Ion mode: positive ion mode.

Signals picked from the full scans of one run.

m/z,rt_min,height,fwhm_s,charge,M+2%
639.590,16.66,1.9e1,4,-,-
416.263,16.66,1.5e1,3,-,-
596.564,16.67,5.4e1,20,-,-
635.584,16.67,3.2e1,9,-,-
429.222,16.67,2.7e1,3,-,-
647.594,16.67,2.2e1,4,-,-
514.492,16.67,1.7e1,7,-,-
559.327,16.67,1.6e1,4,-,-
604.541,16.68,6.2e1,6,-,-
784.531,16.68,2.9e1,4,-,-
539.498,16.68,2.8e1,5,-,-
600.507,16.68,2.7e1,8,-,-
544.446,16.68,1.4e1,7,-,-
664.614,16.68,4.8e1,9,-,-
273.157,16.68,4.4e1,14,-,-
628.544,16.68,3.0e1,6,-,-
611.601,16.68,2.2e1,5,-,-
714.637,16.68,2.0e1,3,-,-
705.656,16.68,1.7e1,6,-,-
362.905,16.68,1.4e1,6,-,-
622.586,16.69,6.1e1,9,-,-
182.192,16.69,2.5e1,5,-,-
718.646,16.69,2.4e1,7,-,-
624.592,16.70,3.9e1,3,-,-
652.626,16.70,3.4e1,8,-,-
577.517,16.70,3.0e1,5,-,-
555.532,16.70,2.5e1,6,-,-
532.446,16.70,2.2e1,8,-,-
721.524,16.70,1.6e1,3,-,-
492.415,16.70,1.5e1,6,-,-
566.529,16.71,7.3e1,4,-,-
552.510,16.71,5.7e1,3,-,-
610.580,16.71,5.2e1,21,-,-
662.617,16.71,4.6e1,4,-,-
605.544,16.71,3.8e1,8,-,-
226.949,16.72,5.3e1,4,-,-
540.521,16.73,4.1e1,4,-,-
621.567,16.73,3.1e1,6,-,-
102.133,16.73,2.9e1,20,-,-
627.513,16.73,2.5e1,4,-,-
584.559,16.73,2.5e1,3,-,-
525.492,16.73,2.0e1,8,-,-
265.955,16.73,6.5e1,7,-,-
616.532,16.73,5.0e1,10,-,-
602.523,16.73,4.7e1,7,-,-
583.417,16.73,1.6e1,3,-,-
593.539,16.74,4.4e1,12,-,-
674.603,16.74,3.9e1,3,-,-
591.531,16.74,3.7e1,5,-,-
392.275,16.74,2.2e1,6,-,-
519.427,16.74,2.2e1,4,-,-
566.522,16.75,6.6e1,3,-,-
576.511,16.75,5.2e1,6,-,-
650.600,16.75,5.0e1,9,-,-
265.960,16.75,4.9e1,8,-,-
630.539,16.75,4.1e1,6,-,-
215.120,16.75,3.0e1,8,-,-
637.589,16.75,2.8e1,4,-,-
525.481,16.75,2.2e1,3,-,-
589.505,16.76,3.5e1,6,-,-
579.527,16.76,3.4e1,6,-,-
628.527,16.76,3.3e1,7,-,-
560.487,16.76,3.0e1,3,-,-
575.484,16.76,2.8e1,4,-,-
645.555,16.76,2.3e1,5,-,-
608.565,16.77,6.9e1,6,-,-
565.511,16.77,3.7e1,4,-,-
572.467,16.77,2.3e1,7,-,-
712.636,16.77,1.6e1,3,-,-
527.500,16.78,1.8e1,7,-,-
518.450,16.78,1.7e1,6,-,-
564.162,16.79,6.7e1,5,-,-
652.619,16.79,4.3e1,5,-,-
595.554,16.79,4.2e1,12,-,-
524.476,16.79,3.8e1,6,-,-
414.250,16.79,5.6e1,10,-,-
619.537,16.79,4.8e1,5,-,-
548.478,16.79,3.8e1,8,-,-
644.561,16.79,3.8e1,5,-,-
546.453,16.79,3.2e1,4,-,-
561.471,16.79,3.2e1,6,-,-
591.515,16.79,3.1e1,4,-,-
520.447,16.79,3.1e1,11,-,-
583.559,16.79,2.8e1,6,-,-
559.072,16.79,2.0e1,6,-,-
484.459,16.79,1.5e1,10,-,-
604.531,16.80,6.6e1,8,1,-
624.586,16.80,5.1e1,5,-,-
526.498,16.80,4.3e1,12,-,-
635.577,16.80,3.5e1,7,-,-
559.060,16.80,3.1e1,3,-,-
651.610,16.80,2.9e1,4,-,-
740.450,16.80,1.7e1,4,-,-
590.521,16.81,6.4e1,10,-,-
538.495,16.81,6.2e1,14,-,-
566.527,16.81,6.2e1,11,1,-
568.541,16.81,6.0e1,21,-,-
536.485,16.81,5.1e1,15,-,-
630.549,16.81,4.4e1,2,-,-
496.450,16.81,2.2e1,5,-,-
701.619,16.81,2.0e1,5,-,-
197.971,16.81,1.7e1,6,-,-
522.468,16.82,5.3e1,9,1,-
554.521,16.82,5.0e1,13,-,-
588.504,16.82,4.4e1,6,-,-
559.458,16.82,2.4e1,5,-,-
598.500,16.82,2.0e1,3,-,-
540.508,16.83,5.2e1,4,-,-
616.540,16.83,4.8e1,3,-,-
146.982,16.83,2.4e1,6,-,-
487.337,16.83,2.4e1,5,-,-
611.570,16.83,2.3e1,4,-,-
547.444,16.83,2.1e1,7,-,-
515.334,16.83,1.7e1,4,-,-
619.391,16.83,1.5e1,4,-,-
632.566,16.84,6.2e1,21,-,-
692.645,16.84,3.1e1,4,-,-
572.476,16.84,2.5e1,5,-,-
511.468,16.84,1.8e1,4,-,-
567.337,16.84,1.7e1,6,-,-
688.620,16.84,3.8e1,3,-,-
673.587,16.84,2.2e1,6,-,-
516.401,16.84,1.7e1,6,-,-
707.650,16.84,1.7e1,7,-,-
552.508,16.85,6.8e1,10,-,-
608.573,16.85,6.8e1,4,-,-
576.505,16.85,5.4e1,5,-,-
630.558,16.85,4.4e1,2,-,-
563.484,16.85,3.6e1,17,-,-
129.992,16.85,3.5e1,30,-,-
686.605,16.85,2.8e1,4,-,-
532.459,16.85,2.8e1,4,-,-
520.457,16.85,2.7e1,3,-,-
514.514,16.85,1.8e1,4,-,-
639.514,16.85,1.8e1,4,-,-
598.606,16.85,1.5e1,5,-,-
618.556,16.86,6.2e1,19,-,-
636.600,16.86,5.6e1,7,-,-
226.949,16.86,4.9e1,4,-,-
690.632,16.86,3.5e1,7,-,-
593.360,16.86,2.0e1,5,-,-
606.557,16.87,7.1e1,6,-,-
550.495,16.87,5.8e1,10,-,-
579.520,16.87,4.2e1,9,-,-
555.541,16.87,2.7e1,5,-,-
443.306,16.87,2.1e1,8,-,-
657.561,16.87,2.1e1,6,-,-
582.555,16.88,7.0e1,11,-,-
616.532,16.88,5.3e1,7,1,-
678.640,16.88,3.9e1,8,-,-
229.133,16.88,3.4e1,3,-,-
621.576,16.88,3.1e1,5,-,-
706.652,16.88,2.8e1,10,-,-
533.442,16.88,1.9e1,2,-,-
744.660,16.88,1.7e1,5,-,-
505.410,16.88,1.5e1,4,-,-
602.519,16.89,5.9e1,12,-,-
591.526,16.89,3.7e1,8,-,-
569.550,16.89,2.5e1,7,-,-
651.598,16.89,2.3e1,6,-,-
716.649,16.89,2.3e1,4,-,-
590.513,16.90,5.9e1,2,-,-
662.608,16.90,5.6e1,14,-,-
660.584,16.90,4.6e1,6,-,-
524.485,16.90,4.2e1,16,-,-
600.491,16.90,3.6e1,3,-,-
584.547,16.90,3.1e1,5,-,-
712.616,16.90,2.7e1,2,-,-
549.473,16.90,2.1e1,4,-,-
471.295,16.90,1.8e1,3,-,-
149.026,16.90,1.7e1,3,-,-
578.529,16.90,6.8e1,5,-,-
610.570,16.90,5.4e1,13,-,-
577.508,16.90,4.1e1,6,-,-
674.611,16.90,3.9e1,5,-,-
652.627,16.90,3.9e1,5,-,-
672.591,16.90,3.6e1,8,-,-
510.470,16.90,3.3e1,13,-,-
186.149,16.90,1.9e1,7,-,-
610.582,16.91,5.5e1,5,-,-
574.488,16.91,4.7e1,5,-,-
560.470,16.91,3.8e1,6,-,-
565.513,16.91,3.7e1,5,-,-
609.563,16.91,3.7e1,7,-,-
686.595,16.91,3.1e1,4,-,-
539.489,16.91,3.1e1,5,-,-
551.484,16.91,2.8e1,8,-,-
687.568,16.91,1.9e1,4,-,-
576.510,16.92,4.7e1,3,-,-
158.966,16.92,4.1e1,9,-,-
512.477,16.92,3.3e1,8,-,-
534.472,16.92,2.7e1,5,-,-
645.565,16.92,2.7e1,3,-,-
612.487,16.92,2.2e1,7,-,-
103.964,16.92,1.6e1,5,-,-
634.576,16.93,6.4e1,5,-,-
590.521,16.93,5.2e1,5,-,-
635.587,16.93,3.5e1,3,-,-
670.575,16.93,2.9e1,9,-,-
215.122,16.93,2.7e1,3,-,-
430.891,16.93,2.1e1,5,-,-
362.905,16.93,1.7e1,4,-,-
550.484,16.94,5.9e1,4,-,-
552.518,16.94,5.5e1,4,-,-
548.478,16.94,3.8e1,3,-,-
658.570,16.94,3.6e1,6,-,-
600.505,16.94,3.3e1,4,-,-
656.568,16.94,2.8e1,7,-,-
494.434,16.94,1.5e1,6,-,-
521.451,16.94,1.4e1,7,-,-
592.535,16.95,7.6e1,7,-,-
623.577,16.95,3.6e1,8,-,-
537.465,16.95,2.4e1,5,-,-
304.962,16.95,1.9e1,4,-,-
664.612,16.95,3.9e1,5,-,-
710.118,16.96,5.0e1,3,-,-
671.574,16.96,1.5e1,7,-,-
703.164,16.97,7.1e1,3,1,-
952.523,16.97,5.6e1,4,-,-
621.394,16.97,3.7e1,5,-,-
1066.491,16.98,3.2e1,3,-,-
251.177,16.99,8.3e1,6,1,-
376.300,16.99,7.6e1,3,-,-
175.145,16.99,3.9e1,5,-,-
975.470,16.99,3.8e1,8,-,-
392.292,17.00,7.4e1,3,1,-
212.194,17.00,5.1e1,4,-,-
198.183,17.00,3.6e1,5,-,-
249.161,17.00,3.1e1,4,-,-
248.158,17.00,2.3e1,5,-,-
1895.951,17.00,2.2e1,4,-,-
284.176,17.01,8.5e1,5,-,-
650.602,17.01,7.2e1,13,-,-
1275.812,17.01,4.9e1,3,-,-
268.257,17.01,4.7e1,5,-,-
175.150,17.01,3.0e1,5,-,-
254.242,17.01,5.0e1,4,-,-
211.164,17.01,4.1e1,4,-,-
221.168,17.01,2.6e1,4,-,-
614.467,17.02,5.7e1,7,-,-
587.468,17.02,2.5e1,3,-,-
631.565,17.02,1.7e1,6,-,-
601.490,17.03,3.2e1,10,-,-
617.525,17.03,3.0e1,5,-,-
779.437,17.03,2.8e1,7,-,-
702.622,17.03,2.5e1,5,-,-
629.519,17.03,2.2e1,7,-,-
391.269,17.04,2.4e1,6,-,-
547.464,17.04,1.7e1,5,-,-
848.433,17.04,1.4e1,3,-,-
658.580,17.05,5.3e1,10,-,-
928.485,17.05,4.5e1,5,-,-
631.553,17.05,3.0e1,3,-,-
414.250,17.05,2.4e1,7,-,-
580.530,17.06,7.8e1,6,-,-
588.498,17.06,5.7e1,6,1,-
579.520,17.06,4.5e1,3,-,-
567.517,17.06,3.3e1,5,-,-
1067.480,17.06,3.2e1,7,-,-
706.678,17.06,2.8e1,5,-,-
646.578,17.06,6.9e1,23,-,-
624.599,17.06,5.7e1,5,-,-
487.341,17.06,2.7e1,5,-,-
995.426,17.06,2.7e1,2,-,-
706.652,17.06,2.5e1,5,-,-
867.369,17.06,1.6e1,2,-,-
909.399,17.06,1.5e1,3,-,-
413.252,17.07,7.0e1,9,-,-
618.552,17.07,6.5e1,6,-,-
536.486,17.07,4.9e1,5,-,-
915.377,17.07,4.5e1,4,-,-
520.448,17.07,3.2e1,6,-,-
564.509,17.08,8.6e1,10,-,-
608.556,17.08,7.9e1,4,-,-
578.529,17.08,7.9e1,6,-,-
595.559,17.08,5.6e1,8,-,-
524.479,17.08,5.4e1,11,-,-
265.956,17.08,5.4e1,4,-,-
666.645,17.08,5.1e1,3,-,-
621.560,17.08,4.9e1,3,-,-
859.522,17.08,3.0e1,6,-,-
673.593,17.08,2.5e1,4,-,-
627.516,17.08,2.2e1,6,-,-
703.645,17.08,2.1e1,5,-,-
921.370,17.08,1.9e1,4,-,-
491.403,17.08,1.5e1,4,-,-
596.564,17.09,8.3e1,9,-,-
686.614,17.09,4.8e1,3,-,-
635.576,17.09,3.8e1,5,-,-
642.553,17.09,3.6e1,5,-,-
1066.477,17.09,3.6e1,4,-,-
677.618,17.09,3.4e1,2,-,-
597.580,17.09,3.1e1,6,-,-
496.441,17.09,3.0e1,4,-,-
555.525,17.09,2.7e1,4,-,-
508.455,17.09,2.5e1,4,-,-
654.637,17.09,1.6e1,6,-,-
540.507,17.10,5.8e1,4,-,-
548.483,17.10,5.2e1,6,1,-
273.158,17.10,4.7e1,7,-,-
537.479,17.10,4.0e1,21,-,-
663.617,17.10,3.8e1,4,-,-
695.450,17.10,3.5e1,4,-,-
586.482,17.10,3.3e1,4,-,-
827.326,17.10,2.6e1,6,-,-
897.382,17.10,1.8e1,5,-,-
736.474,17.10,1.7e1,5,-,-
678.623,17.11,5.6e1,4,-,-
548.471,17.11,5.4e1,17,-,-
368.366,17.11,3.4e1,3,-,-
558.463,17.11,2.6e1,4,-,-
494.441,17.11,2.5e1,3,-,-
652.617,17.12,6.5e1,5,-,-
670.582,17.12,4.1e1,5,-,-
687.594,17.12,2.5e1,4,-,-
787.316,17.12,1.5e1,4,-,-
606.548,17.12,8.8e1,8,-,-
662.608,17.12,7.2e1,6,-,-
616.525,17.12,6.0e1,4,-,-
694.449,17.12,5.7e1,5,-,-
609.566,17.12,4.9e1,3,-,-
565.515,17.12,4.7e1,4,-,-
534.465,17.12,4.1e1,6,-,-
575.483,17.12,3.9e1,25,-,-
747.485,17.12,3.6e1,3,-,-
129.989,17.12,3.6e1,3,-,-
625.591,17.12,3.5e1,11,-,-
1104.639,17.12,2.3e1,5,-,-
506.441,17.12,2.2e1,5,-,-
742.434,17.12,2.2e1,5,-,-
359.226,17.12,1.8e1,2,-,-
265.952,17.13,7.6e1,4,-,-
660.588,17.13,6.4e1,4,-,-
550.498,17.13,6.4e1,10,-,-
574.496,17.13,4.9e1,7,-,-
672.590,17.13,4.8e1,7,-,-
702.631,17.13,4.5e1,8,-,-
597.564,17.13,4.2e1,4,-,-
700.616,17.13,3.7e1,9,1,-
653.609,17.13,3.0e1,7,-,-
585.469,17.13,2.9e1,7,-,-
545.442,17.13,2.4e1,5,-,-
546.465,17.14,3.4e1,8,-,-
687.144,17.14,1.8e1,3,-,-
124.091,17.14,1.6e1,6,-,-
590.524,17.15,7.8e1,13,-,-
664.621,17.15,7.5e1,7,1,-
684.143,17.15,5.7e1,5,1,-
510.464,17.15,3.5e1,4,-,-
512.486,17.15,3.3e1,9,-,-
535.457,17.15,3.3e1,11,-,-
615.513,17.15,3.2e1,5,-,-
526.497,17.16,5.1e1,10,-,-
589.500,17.16,4.1e1,4,-,-
534.452,17.16,4.0e1,3,-,-
663.609,17.16,3.8e1,3,-,-
182.191,17.16,3.5e1,8,-,-
696.620,17.16,2.6e1,4,-,-
689.106,17.16,2.4e1,4,-,-
103.966,17.16,2.0e1,6,-,-
618.545,17.17,7.1e1,5,-,-
676.612,17.17,6.0e1,7,-,-
1028.476,17.17,2.2e1,5,-,-
699.160,17.17,1.7e1,4,-,-
688.615,17.17,6.4e1,4,1,-
642.540,17.17,5.4e1,7,-,-
633.567,17.17,4.3e1,9,-,-
859.545,17.17,3.8e1,4,-,-
647.579,17.17,3.8e1,7,-,-
612.593,17.17,3.2e1,4,-,-
659.583,17.17,3.0e1,14,-,-
523.468,17.17,2.6e1,6,-,-
498.868,17.17,2.3e1,4,-,-
935.449,17.17,2.0e1,5,-,-
566.522,17.18,8.5e1,16,-,-
540.503,17.18,6.1e1,3,-,-
621.570,17.18,4.9e1,12,-,-
686.595,17.18,3.8e1,6,-,-
587.493,17.18,3.5e1,3,-,-
146.982,17.18,3.4e1,16,-,-
629.534,17.18,3.3e1,3,-,-
708.665,17.18,3.1e1,7,-,-
734.702,17.18,2.8e1,7,-,-
687.621,17.18,2.5e1,4,-,-
393.276,17.18,2.0e1,8,-,-
622.587,17.19,8.5e1,4,-,-
618.554,17.19,8.3e1,13,-,-
552.511,17.19,8.0e1,26,-,-
588.498,17.19,5.5e1,6,-,-
565.501,17.19,4.7e1,7,-,-
362.913,17.19,3.0e1,7,-,-
619.388,17.19,2.4e1,6,-,-
545.454,17.19,2.1e1,5,-,-
700.168,17.19,1.9e1,6,-,-
551.489,17.20,3.8e1,5,-,-
570.553,17.20,3.5e1,6,-,-
421.307,17.21,8.0e1,15,-,-
623.587,17.21,6.3e1,5,-,-
144.985,17.21,5.4e1,18,-,-
182.187,17.21,3.3e1,3,-,-
